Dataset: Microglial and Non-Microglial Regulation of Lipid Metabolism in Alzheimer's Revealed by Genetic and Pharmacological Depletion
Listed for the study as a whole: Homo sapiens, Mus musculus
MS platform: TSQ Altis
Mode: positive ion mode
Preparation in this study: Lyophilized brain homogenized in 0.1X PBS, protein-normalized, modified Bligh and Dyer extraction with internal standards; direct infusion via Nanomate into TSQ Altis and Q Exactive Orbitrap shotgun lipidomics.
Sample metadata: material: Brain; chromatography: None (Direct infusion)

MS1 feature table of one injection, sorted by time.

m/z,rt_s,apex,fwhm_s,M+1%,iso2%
527.4,27,6.7e5,14,-,-
556.7,27,5.0e5,7,-,-
897.5,27,4.3e5,17,-,-
666.1,27,3.6e5,15,-,-
773.1,27,3.4e5,7,-,-
522.9,27,1.3e6,13,-,-
673.0,27,4.1e5,6,-,-
640.0,27,3.9e5,5,-,-
832.9,27,3.7e5,4,-,-
867.1,27,3.6e5,12,-,-
508.2,28,8.6e5,5,-,-
510.0,28,4.7e5,18,-,-
640.7,28,3.7e5,19,-,-
733.8,28,3.6e5,4,-,-
648.7,28,3.5e5,13,-,-
689.6,28,3.4e5,8,-,-
834.4,28,5.9e5,3,-,-
593.0,28,5.2e5,11,-,-
632.6,28,4.4e5,14,-,-
598.5,28,4.4e5,9,-,-
645.7,28,4.2e5,5,-,-
630.6,28,3.8e5,6,-,-
996.5,28,3.7e5,25,-,-
602.0,28,3.6e5,4,-,-
897.1,28,3.5e5,4,-,-
902.0,28,3.5e5,9,-,-
956.4,28,3.5e5,24,-,-
885.2,28,3.4e5,7,-,-
516.3,29,6.0e5,6,-,-
883.2,29,4.1e5,5,-,-
886.5,29,3.7e5,14,-,-
900.7,29,3.3e5,13,-,-
554.5,29,5.8e5,42,-,-
596.9,29,5.2e5,4,-,-
618.7,29,4.9e5,7,-,-
866.5,29,4.8e5,19,-,-
582.5,29,4.7e5,10,-,-
567.6,29,3.8e5,5,-,-
927.2,29,3.8e5,9,-,-
540.4,29,3.7e5,15,-,-
579.1,29,3.7e5,5,-,-
719.9,29,3.6e5,33,-,-
634.3,30,9.4e5,7,-,-
595.5,30,5.3e5,5,-,-
581.3,30,4.2e5,23,-,-
628.8,30,4.1e5,12,-,-
713.4,30,4.0e5,20,-,-
926.0,30,3.6e5,4,-,-
940.6,30,3.5e5,313,-,-
916.6,30,3.4e5,6,-,-
583.4,30,6.4e5,7,-,-
579.9,30,5.1e5,6,-,-
515.2,30,4.8e5,21,-,-
689.3,30,3.7e5,12,-,-
564.4,31,4.7e5,19,-,-
600.7,31,4.5e5,15,-,-
534.8,31,4.3e5,10,-,-
944.9,31,4.2e5,3,-,-
729.8,31,4.0e5,6,-,-
648.2,31,3.7e5,5,-,-
878.0,31,3.6e5,8,-,-
557.8,31,3.4e5,4,-,-
628.2,31,3.4e5,12,-,-
778.7,31,4.9e5,9,-,-
727.3,31,4.5e5,7,-,-
904.5,31,4.0e5,22,-,-
653.8,31,3.7e5,6,-,-
599.2,32,4.8e5,3,-,-
597.9,32,4.7e5,10,-,-
968.4,32,4.0e5,28,-,-
987.7,32,3.5e5,10,-,-
603.7,32,8.2e5,6,-,-
883.5,32,7.4e5,3,85,-
556.4,32,4.8e5,7,-,-
699.4,32,4.0e5,16,-,-
873.6,32,3.8e5,22,-,-
777.1,32,3.6e5,5,-,-
717.0,32,3.5e5,9,-,-
942.9,32,3.4e5,4,-,-
974.6,32,3.4e5,10,-,-
898.1,32,3.3e5,15,-,-
905.8,32,3.3e5,7,-,-
666.3,33,4.9e5,20,-,-
667.9,33,4.5e5,13,-,-
962.6,33,4.5e5,49,-,-
938.4,33,3.7e5,40,-,-
921.9,33,3.4e5,5,-,-
608.9,33,3.3e5,7,-,-
975.5,33,7.0e5,3,-,-
943.9,33,4.7e5,10,-,-
811.3,33,4.1e5,5,-,-
642.5,33,4.0e5,8,-,-
587.6,33,3.6e5,15,-,-
977.5,33,3.6e5,30,-,-
729.5,33,3.5e5,7,-,-
900.4,33,3.5e5,14,-,-
622.8,33,3.3e5,11,-,-
991.0,34,4.4e5,5,-,-
643.5,34,3.7e5,16,-,-
888.1,34,3.6e5,4,-,-
750.5,34,9.4e5,8,-,-
518.9,34,4.3e5,5,-,-
982.6,34,3.6e5,13,-,-
654.9,34,3.6e5,6,-,-
989.6,34,3.4e5,28,-,-
869.3,35,7.4e5,7,-,-
747.8,35,4.9e5,21,-,-
637.0,35,4.2e5,4,-,-
528.0,35,4.1e5,2,-,-
558.1,35,4.0e5,6,-,-
564.0,35,4.0e5,4,-,-
641.0,35,3.4e5,6,-,-
949.5,35,3.4e5,8,-,-
504.3,35,3.3e5,30,-,-
605.3,35,1.1e6,7,-,-
802.2,35,5.1e5,4,-,-
957.7,35,4.9e5,11,85,-
675.3,35,4.4e5,275,-,-
956.7,35,3.6e5,5,-,-
731.9,35,3.4e5,8,-,-
730.5,36,7.1e5,41,-,-
821.7,36,4.5e5,2,-,-
997.5,36,4.1e5,44,72,-
537.0,36,4.1e5,4,-,-
996.6,36,4.0e5,14,74,-
580.8,36,3.8e5,7,-,-
995.6,36,3.7e5,10,-,-
955.4,36,3.5e5,14,-,-
642.0,36,3.5e5,10,-,-
757.5,36,5.8e5,29,-,-
901.4,36,4.0e5,5,82,-
853.3,36,3.9e5,3,-,-
622.1,36,3.7e5,274,-,-
744.0,36,3.7e5,5,-,-
980.3,36,3.6e5,15,-,-
626.8,36,3.4e5,11,-,-
933.8,36,3.3e5,9,-,-
734.3,37,7.2e5,8,-,-
546.3,37,6.1e5,17,-,-
631.6,37,5.1e5,4,-,-
578.7,37,4.7e5,7,-,-
567.2,37,4.4e5,12,-,-
725.1,37,4.3e5,3,-,-
903.5,37,3.8e5,19,-,-
577.4,37,3.7e5,10,-,-
509.4,37,7.7e5,3,-,-
601.4,37,5.5e5,3,-,-
748.6,37,4.5e5,13,-,-
513.5,37,4.1e5,10,-,-
823.0,37,3.6e5,4,-,-
736.1,38,5.1e5,4,-,-
541.3,38,4.3e5,13,-,-
718.3,38,3.9e5,28,-,-
874.8,38,3.6e5,7,-,-
727.7,38,3.5e5,8,-,-
880.4,38,3.5e5,10,-,-
673.3,38,3.4e5,9,-,-
894.3,38,3.3e5,5,-,-
560.1,38,3.3e5,5,-,-
511.7,38,4.3e5,6,-,-
600.7,38,3.8e5,18,-,-
516.5,38,3.7e5,4,-,-
608.5,38,3.5e5,8,-,-
626.4,38,3.3e5,4,-,-
710.9,39,4.9e5,7,-,-
913.6,39,4.2e5,28,-,-
527.0,39,4.2e5,14,-,-
750.9,39,3.9e5,7,-,-
619.4,39,3.8e5,24,-,-
563.7,39,3.7e5,4,-,-
963.2,39,3.7e5,9,-,-
540.2,39,5.5e5,11,-,-
764.0,39,5.2e5,5,-,-
524.5,39,4.9e5,4,-,-
621.0,39,4.7e5,6,-,-
512.6,39,4.4e5,7,-,-
826.1,39,4.4e5,3,-,-
937.4,39,4.2e5,289,-,-
579.1,39,3.8e5,8,-,-
899.5,39,3.5e5,287,-,-
588.4,39,3.4e5,23,-,-
513.9,39,3.4e5,8,-,-
639.2,40,8.5e5,8,-,-
921.4,40,5.1e5,10,-,-
732.4,40,4.4e5,30,-,-
925.6,40,3.9e5,266,-,-
638.5,40,3.7e5,6,-,-
961.8,40,3.4e5,19,-,-
599.5,40,5.1e5,28,-,-
976.4,40,4.2e5,19,-,-
716.4,40,4.0e5,13,-,-
820.7,41,1.2e6,3,-,-
916.4,41,4.1e5,283,-,-
756.8,41,4.0e5,3,-,-
621.4,41,3.9e5,12,-,-
877.4,41,3.6e5,3,-,-
707.9,41,3.6e5,8,-,-
882.5,41,3.4e5,42,-,-
860.8,41,4.0e5,4,-,-
932.7,41,3.9e5,270,-,-
